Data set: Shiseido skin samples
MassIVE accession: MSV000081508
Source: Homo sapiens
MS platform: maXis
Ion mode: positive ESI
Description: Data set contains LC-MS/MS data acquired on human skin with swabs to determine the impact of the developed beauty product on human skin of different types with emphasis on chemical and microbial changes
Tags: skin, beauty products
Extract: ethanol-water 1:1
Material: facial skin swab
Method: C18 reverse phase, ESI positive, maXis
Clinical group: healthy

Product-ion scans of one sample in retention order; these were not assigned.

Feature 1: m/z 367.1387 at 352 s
<peaks>
93.069 = 230
94.005 = 54
109.115 = 277
193.987 = 224
198.970 = 191
243.162 = 379
251.129 = 164
259.169 = 182
260.920 = 307
261.064 = 176
261.181 = 379
279.183 = 277
280.185 = 92
287.157 = 203
287.189 = 540
289.333 = 75
305.192 = 149
308.961 = 116
323.207 = 331
325.305 = 158
334.174 = 289
339.149 = 218
343.132 = 248
346.168 = 286
347.217 = 286
347.248 = 167
348.994 = 104
350.136 = 268
357.192 = 260
358.216 = 268
359.186 = 194
365.134 = 233
365.190 = 411
365.254 = 319
367.138 = 999
</peaks>

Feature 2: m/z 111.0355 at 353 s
<peaks>
79.019 = 999
88.021 = 469
89.043 = 72
97.028 = 776
99.011 = 208
</peaks>

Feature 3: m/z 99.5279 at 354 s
<peaks>
79.173 = 61
79.516 = 87
88.022 = 263
90.523 = 401
97.028 = 39
99.530 = 999
</peaks>

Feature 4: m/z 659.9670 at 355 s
<peaks>
114.059 = 373
124.078 = 364
133.080 = 549
139.110 = 428
177.113 = 999
191.125 = 639
199.127 = 504
237.168 = 463
271.166 = 459
283.176 = 747
317.131 = 324
353.204 = 351
363.256 = 329
365.154 = 720
378.167 = 342
381.844 = 423
391.206 = 351
391.235 = 351
399.231 = 423
399.292 = 391
401.972 = 513
410.147 = 463
423.318 = 351
425.270 = 459
465.313 = 356
484.297 = 405
485.232 = 437
507.800 = 378
516.316 = 396
551.710 = 329
552.355 = 333
600.870 = 324
616.817 = 531
638.399 = 522
645.534 = 324
658.388 = 441
</peaks>

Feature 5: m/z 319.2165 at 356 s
<peaks>
125.092 = 820
175.092 = 892
231.108 = 345
231.930 = 357
247.132 = 951
285.217 = 999
288.893 = 892
292.956 = 226
308.911 = 832
317.191 = 618
</peaks>

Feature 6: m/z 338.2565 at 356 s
<peaks>
97.100 = 625
133.062 = 398
135.000 = 898
172.851 = 429
178.090 = 890
187.000 = 999
189.002 = 656
215.022 = 687
259.164 = 515
268.936 = 703
273.144 = 141
304.886 = 461
308.916 = 983
310.311 = 156
336.205 = 219
</peaks>

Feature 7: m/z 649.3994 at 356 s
<peaks>
89.059 = 506
131.112 = 815
133.085 = 480
149.097 = 455
159.107 = 999
175.128 = 468
186.115 = 948
261.099 = 525
262.147 = 474
287.133 = 474
305.082 = 468
307.038 = 556
312.176 = 500
319.138 = 695
361.133 = 525
365.167 = 455
367.146 = 948
370.392 = 518
372.234 = 537
392.831 = 506
394.287 = 474
402.816 = 556
405.990 = 468
408.302 = 607
416.333 = 518
451.143 = 645
463.276 = 600
464.700 = 752
470.152 = 588
526.293 = 796
528.449 = 721
572.283 = 651
646.992 = 506
647.360 = 714
647.393 = 898
647.451 = 790
</peaks>

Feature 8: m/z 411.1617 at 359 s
<peaks>
99.079 = 76
151.961 = 87
179.169 = 79
208.957 = 113
223.131 = 84
225.152 = 141
234.169 = 100
243.161 = 197
244.162 = 84
259.156 = 138
261.173 = 417
279.159 = 97
279.187 = 107
287.185 = 587
287.229 = 139
288.200 = 75
300.912 = 91
304.147 = 128
305.210 = 164
306.903 = 75
311.212 = 80
313.218 = 154
317.888 = 89
323.955 = 72
330.329 = 87
331.216 = 999
332.219 = 141
333.391 = 114
345.184 = 110
347.197 = 89
349.232 = 122
371.936 = 84
384.941 = 131
393.169 = 390
394.391 = 92
394.451 = 82
</peaks>

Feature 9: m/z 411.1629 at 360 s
<peaks>
105.071 = 105
197.132 = 131
203.186 = 156
223.133 = 275
225.151 = 533
225.188 = 116
239.124 = 105
241.147 = 566
243.163 = 648
255.165 = 113
261.170 = 754
265.260 = 118
269.175 = 166
277.162 = 113
279.170 = 118
280.186 = 144
283.948 = 147
287.187 = 640
287.219 = 126
288.191 = 219
295.266 = 141
305.196 = 340
313.200 = 242
314.227 = 113
323.208 = 179
331.212 = 835
332.221 = 116
333.222 = 136
349.226 = 507
366.208 = 120
383.159 = 192
391.690 = 114
392.190 = 140
393.159 = 999
393.474 = 109
394.165 = 246
</peaks>

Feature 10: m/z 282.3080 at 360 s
<peaks>
115.072 = 923
123.038 = 514
130.075 = 751
224.136 = 980
226.890 = 542
228.866 = 714
230.094 = 704
230.851 = 999
242.283 = 846
246.863 = 457
261.183 = 837
261.908 = 571
263.237 = 571
270.942 = 732
280.757 = 561
</peaks>

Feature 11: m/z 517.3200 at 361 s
<peaks>
90.063 = 508
117.088 = 264
126.064 = 207
161.114 = 240
169.097 = 349
217.128 = 191
229.926 = 276
230.953 = 150
305.245 = 179
333.159 = 175
355.176 = 203
358.238 = 345
375.203 = 183
381.221 = 203
393.309 = 366
399.211 = 240
417.157 = 211
417.246 = 256
433.938 = 183
435.209 = 317
453.282 = 150
454.952 = 199
478.170 = 341
487.251 = 309
498.492 = 240
502.289 = 211
507.496 = 999
507.996 = 695
514.360 = 122
514.417 = 276
515.302 = 422
515.367 = 918
</peaks>

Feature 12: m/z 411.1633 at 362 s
<peaks>
211.114 = 129
220.913 = 133
223.135 = 148
225.155 = 106
241.145 = 273
243.162 = 604
245.187 = 101
247.905 = 126
248.232 = 130
256.145 = 129
259.100 = 122
259.159 = 94
261.171 = 519
262.186 = 121
263.134 = 98
269.176 = 375
270.191 = 98
277.168 = 93
279.171 = 172
287.189 = 571
305.198 = 146
313.204 = 591
331.216 = 999
332.217 = 241
333.250 = 97
341.210 = 99
349.227 = 504
354.881 = 97
371.165 = 103
393.160 = 623
394.166 = 286
394.323 = 127
396.164 = 105
402.662 = 121
407.265 = 204
409.224 = 150
</peaks>

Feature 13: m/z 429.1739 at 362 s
<peaks>
107.083 = 48
110.032 = 46
122.075 = 36
204.118 = 46
225.149 = 72
239.232 = 56
241.146 = 34
243.162 = 158
247.115 = 66
259.152 = 47
260.160 = 33
261.177 = 37
286.140 = 50
287.188 = 61
299.270 = 46
305.201 = 43
311.180 = 48
313.214 = 56
329.200 = 38
331.211 = 233
331.811 = 50
342.024 = 75
347.047 = 46
347.188 = 45
349.221 = 140
370.881 = 35
393.165 = 89
395.192 = 37
406.906 = 46
409.132 = 41
411.120 = 36
411.174 = 999
411.369 = 48
412.172 = 180
412.878 = 43
426.392 = 34
</peaks>

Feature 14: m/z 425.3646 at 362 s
<peaks>
83.046 = 61
188.948 = 46
219.094 = 36
220.933 = 42
223.134 = 60
243.129 = 42
261.173 = 25
269.171 = 55
288.885 = 38
295.090 = 65
308.922 = 68
322.310 = 999
323.114 = 35
323.309 = 251
324.319 = 47
327.156 = 64
347.184 = 33
350.234 = 24
354.886 = 30
360.245 = 35
364.253 = 42
364.327 = 68
365.151 = 39
367.186 = 47
391.257 = 45
399.177 = 35
409.181 = 41
</peaks>

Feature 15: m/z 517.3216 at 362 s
<peaks>
87.071 = 322
89.056 = 537
129.086 = 430
133.084 = 398
157.160 = 580
177.111 = 677
193.161 = 516
194.121 = 478
217.088 = 398
231.082 = 601
242.129 = 403
245.226 = 371
250.115 = 306
276.151 = 381
287.190 = 408
320.936 = 322
353.843 = 591
360.224 = 430
399.176 = 854
409.702 = 693
412.359 = 360
418.799 = 403
421.260 = 457
435.171 = 478
437.187 = 408
457.304 = 387
463.750 = 408
493.054 = 489
497.816 = 338
498.422 = 312
499.263 = 387
507.486 = 999
507.661 = 457
511.026 = 430
515.369 = 731
515.701 = 322
</peaks>

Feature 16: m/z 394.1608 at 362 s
<peaks>
163.079 = 194
163.148 = 231
191.059 = 160
209.116 = 253
222.107 = 351
243.161 = 219
247.159 = 324
254.243 = 160
257.143 = 130
261.173 = 342
262.171 = 305
285.091 = 237
287.183 = 157
288.927 = 389
297.237 = 999
300.101 = 126
303.215 = 404
305.195 = 163
307.112 = 314
308.897 = 204
313.206 = 416
315.208 = 207
325.169 = 188
325.286 = 173
327.140 = 271
329.882 = 92
331.213 = 280
334.023 = 207
337.173 = 173
349.218 = 92
377.193 = 324
378.205 = 130
384.855 = 148
392.215 = 207
</peaks>

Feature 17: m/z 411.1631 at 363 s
<peaks>
156.995 = 139
165.057 = 157
165.091 = 194
167.075 = 259
177.123 = 261
189.166 = 159
193.188 = 141
212.039 = 166
223.135 = 143
225.150 = 183
229.969 = 173
241.144 = 451
243.160 = 546
245.046 = 194
253.068 = 143
261.174 = 326
262.186 = 139
270.181 = 169
279.188 = 340
287.188 = 737
298.197 = 192
305.193 = 342
313.211 = 252
327.163 = 155
329.183 = 169
331.171 = 206
331.215 = 691
332.212 = 143
343.870 = 185
349.229 = 701
350.249 = 224
375.251 = 162
393.120 = 162
393.167 = 999
394.165 = 261
395.176 = 319
</peaks>

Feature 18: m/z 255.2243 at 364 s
<peaks>
81.066 = 229
97.101 = 148
107.083 = 235
110.104 = 212
112.990 = 107
113.095 = 280
121.100 = 150
125.105 = 290
149.128 = 181
157.119 = 161
165.161 = 273
177.158 = 191
181.156 = 102
185.148 = 130
186.031 = 178
195.171 = 112
197.909 = 331
212.145 = 166
213.934 = 69
219.207 = 308
233.175 = 69
237.095 = 301
237.221 = 999
</peaks>

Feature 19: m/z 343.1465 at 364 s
<peaks>
105.033 = 217
106.035 = 85
163.075 = 999
164.076 = 146
226.209 = 27
240.241 = 22
263.088 = 31
283.160 = 23
286.961 = 30
290.893 = 51
327.205 = 57
339.200 = 35
</peaks>

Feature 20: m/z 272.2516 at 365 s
<peaks>
217.193 = 147
234.929 = 144
234.945 = 164
254.262 = 64
255.238 = 186
262.925 = 184
270.318 = 999
</peaks>

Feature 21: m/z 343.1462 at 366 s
<peaks>
85.104 = 35
105.032 = 134
106.036 = 47
163.075 = 999
164.077 = 375
189.111 = 63
226.238 = 57
240.227 = 40
271.148 = 83
280.994 = 32
285.181 = 34
292.113 = 70
303.285 = 61
320.960 = 45
321.029 = 64
324.325 = 39
331.098 = 44
341.183 = 69
341.271 = 24
</peaks>

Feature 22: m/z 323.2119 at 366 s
<peaks>
228.112 = 735
265.328 = 321
301.181 = 170
305.382 = 999
307.267 = 886
320.105 = 321
</peaks>

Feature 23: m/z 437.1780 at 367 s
<peaks>
95.086 = 83
185.900 = 72
207.059 = 99
223.135 = 184
225.155 = 134
226.154 = 78
243.167 = 513
244.167 = 221
259.152 = 138
260.129 = 82
261.174 = 322
262.185 = 86
279.181 = 138
287.188 = 78
294.844 = 84
299.160 = 80
305.191 = 102
331.211 = 721
338.868 = 95
341.266 = 333
349.228 = 138
350.239 = 118
355.217 = 115
357.232 = 253
358.294 = 97
365.149 = 97
373.068 = 92
375.243 = 861
376.246 = 169
381.241 = 74
383.151 = 183
383.721 = 89
419.177 = 999
420.172 = 280
421.209 = 107
435.077 = 89
</peaks>

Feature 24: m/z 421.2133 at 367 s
<peaks>
103.072 = 25
222.973 = 50
318.852 = 21
341.266 = 999
342.271 = 188
350.862 = 21
384.170 = 23
401.878 = 22
419.175 = 49
</peaks>

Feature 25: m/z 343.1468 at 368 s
<peaks>
91.055 = 36
105.032 = 181
163.074 = 999
164.081 = 90
193.118 = 37
250.934 = 25
263.087 = 36
271.108 = 35
287.097 = 22
302.223 = 27
309.901 = 39
325.248 = 67
327.247 = 24
341.205 = 22
</peaks>

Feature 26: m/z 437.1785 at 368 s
<peaks>
95.086 = 125
113.059 = 103
163.028 = 129
183.007 = 113
225.152 = 190
241.150 = 296
243.162 = 198
244.167 = 141
258.992 = 100
259.161 = 224
261.174 = 369
279.185 = 186
287.192 = 140
295.204 = 129
297.208 = 111
305.199 = 197
311.876 = 110
323.215 = 155
331.213 = 348
332.211 = 221
341.266 = 582
342.309 = 113
355.209 = 144
357.230 = 318
359.269 = 108
371.152 = 99
375.243 = 999
376.238 = 144
384.168 = 145
394.210 = 109
419.172 = 585
419.243 = 197
420.179 = 125
421.188 = 140
421.222 = 447
422.224 = 150
</peaks>

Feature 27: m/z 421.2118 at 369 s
<peaks>
341.264 = 999
342.268 = 203
343.272 = 40
343.671 = 21
365.148 = 24
379.200 = 26
402.177 = 26
419.174 = 66
</peaks>

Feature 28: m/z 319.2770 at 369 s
<peaks>
89.060 = 311
95.085 = 228
133.085 = 368
137.131 = 151
151.099 = 999
169.190 = 146
170.203 = 121
233.287 = 49
246.127 = 31
254.899 = 97
259.061 = 157
270.327 = 90
274.995 = 66
276.935 = 112
299.900 = 129
317.227 = 135
319.280 = 71
</peaks>

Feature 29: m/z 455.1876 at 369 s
<peaks>
75.046 = 79
175.096 = 57
225.150 = 59
233.962 = 45
243.165 = 130
259.085 = 59
269.178 = 76
279.191 = 53
287.186 = 130
301.151 = 47
305.243 = 46
306.136 = 45
330.837 = 48
331.215 = 70
332.220 = 54
337.659 = 84
349.213 = 56
357.229 = 81
363.244 = 82
369.171 = 47
373.200 = 121
375.200 = 46
375.240 = 387
376.243 = 68
377.201 = 49
384.153 = 48
395.197 = 79
397.040 = 65
403.050 = 105
406.499 = 73
425.827 = 85
437.090 = 78
437.188 = 999
438.189 = 152
449.758 = 47
453.234 = 53
</peaks>

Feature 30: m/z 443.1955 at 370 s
<peaks>
117.090 = 188
133.085 = 321
142.938 = 112
159.112 = 144
182.114 = 114
195.127 = 196
249.088 = 137
249.218 = 150
251.232 = 234
258.991 = 122
259.079 = 114
277.008 = 135
291.269 = 125
302.911 = 198
330.164 = 125
355.162 = 133
359.191 = 104
363.309 = 999
363.372 = 207
364.312 = 334
365.146 = 222
367.251 = 127
383.154 = 537
385.159 = 114
401.162 = 148
407.317 = 156
409.289 = 142
419.174 = 423
420.176 = 355
423.169 = 106
425.290 = 182
426.309 = 106
437.186 = 579
438.193 = 182
441.249 = 146
441.312 = 129
</peaks>

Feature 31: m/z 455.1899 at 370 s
<peaks>
93.067 = 157
161.136 = 121
189.047 = 149
189.113 = 158
201.188 = 138
227.138 = 170
233.152 = 91
245.163 = 134
245.871 = 157
283.078 = 101
287.192 = 300
339.890 = 166
354.859 = 153
357.997 = 110
366.152 = 102
367.184 = 116
373.224 = 121
375.237 = 227
376.243 = 140
397.264 = 181
415.235 = 158
419.193 = 114
419.255 = 194
419.824 = 134
435.152 = 108
436.021 = 119
437.195 = 999
437.335 = 225
437.473 = 153
438.191 = 311
439.178 = 123
440.325 = 78
443.209 = 171
444.883 = 117
453.275 = 229
455.196 = 350
</peaks>

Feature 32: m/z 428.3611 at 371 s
<peaks>
97.098 = 27
99.088 = 25
111.119 = 33
193.159 = 21
309.278 = 999
310.282 = 237
331.069 = 23
</peaks>

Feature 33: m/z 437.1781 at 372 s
<peaks>
97.101 = 228
101.022 = 380
159.011 = 309
166.060 = 282
168.003 = 61
209.118 = 272
222.994 = 255
251.061 = 333
261.165 = 299
277.002 = 65
278.149 = 238
284.319 = 119
287.167 = 221
293.166 = 520
298.067 = 197
298.936 = 302
305.179 = 180
306.108 = 187
313.878 = 340
333.116 = 92
347.050 = 214
361.363 = 251
365.139 = 221
368.871 = 323
370.882 = 183
383.154 = 448
401.168 = 228
401.185 = 231
402.174 = 112
412.102 = 187
419.179 = 999
419.259 = 268
420.102 = 37
420.173 = 95
421.153 = 156
435.274 = 200
</peaks>

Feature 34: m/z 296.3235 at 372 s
<peaks>
95.049 = 246
181.137 = 180
213.185 = 44
221.153 = 136
230.927 = 95
235.157 = 238
237.129 = 216
240.899 = 165
248.937 = 110
277.216 = 999
278.217 = 110
283.161 = 37
</peaks>

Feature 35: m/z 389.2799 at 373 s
<peaks>
93.069 = 148
95.093 = 147
111.079 = 158
111.097 = 148
117.053 = 106
121.100 = 156
123.112 = 120
135.063 = 697
135.107 = 154
136.073 = 214
136.117 = 115
141.122 = 211
143.108 = 120
153.127 = 117
172.949 = 121
199.125 = 120
210.114 = 139
219.209 = 451
237.220 = 999
237.254 = 115
255.228 = 240
271.212 = 113
272.926 = 131
291.074 = 154
319.048 = 139
333.151 = 117
349.189 = 118
353.180 = 107
353.269 = 243
368.948 = 112
369.162 = 983
370.165 = 189
371.284 = 622
372.289 = 172
387.172 = 411
387.305 = 156
</peaks>

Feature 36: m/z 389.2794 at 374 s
<peaks>
117.063 = 150
119.059 = 177
135.062 = 194
147.060 = 132
149.132 = 290
172.940 = 143
210.954 = 199
219.188 = 168
219.207 = 150
227.205 = 215
237.225 = 478
244.909 = 150
251.081 = 250
253.024 = 130
255.234 = 212
261.097 = 201
272.888 = 125
295.946 = 161
351.145 = 210
353.277 = 103
354.166 = 183
362.911 = 194
367.013 = 168
367.894 = 148
369.162 = 999
370.161 = 487
370.832 = 116
370.878 = 212
371.161 = 382
371.273 = 252
373.080 = 105
377.883 = 210
387.165 = 199
387.238 = 152
387.284 = 165
387.423 = 154
</peaks>

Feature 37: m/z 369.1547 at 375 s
<peaks>
129.072 = 539
143.953 = 110
154.927 = 214
160.109 = 472
172.945 = 999
177.040 = 116
181.057 = 539
190.952 = 686
208.965 = 423
226.957 = 123
268.258 = 490
307.212 = 772
319.692 = 466
335.182 = 638
351.158 = 356
367.241 = 374
367.304 = 300
</peaks>

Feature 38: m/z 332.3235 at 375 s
<peaks>
111.062 = 310
240.265 = 999
253.033 = 53
257.844 = 349
262.156 = 53
265.877 = 115
302.905 = 251
319.832 = 269
</peaks>

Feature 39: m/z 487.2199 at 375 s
<peaks>
89.060 = 77
117.090 = 70
133.081 = 92
141.087 = 84
161.116 = 58
202.964 = 55
207.054 = 60
209.159 = 55
225.178 = 62
233.072 = 73
239.149 = 218
253.191 = 69
265.189 = 94
283.268 = 53
286.821 = 65
323.841 = 82
332.853 = 50
363.301 = 71
367.277 = 94
368.288 = 54
370.679 = 70
383.280 = 57
401.167 = 55
406.701 = 89
407.333 = 999
408.342 = 292
409.336 = 85
424.860 = 55
441.301 = 64
443.240 = 51
445.288 = 54
455.933 = 56
484.209 = 55
484.402 = 71
485.205 = 79
485.315 = 95
</peaks>

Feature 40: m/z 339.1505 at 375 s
<peaks>
125.021 = 444
142.940 = 543
168.112 = 313
234.096 = 384
238.069 = 686
245.069 = 384
246.064 = 456
308.903 = 669
309.902 = 549
319.201 = 340
323.077 = 263
323.120 = 335
337.124 = 999
</peaks>
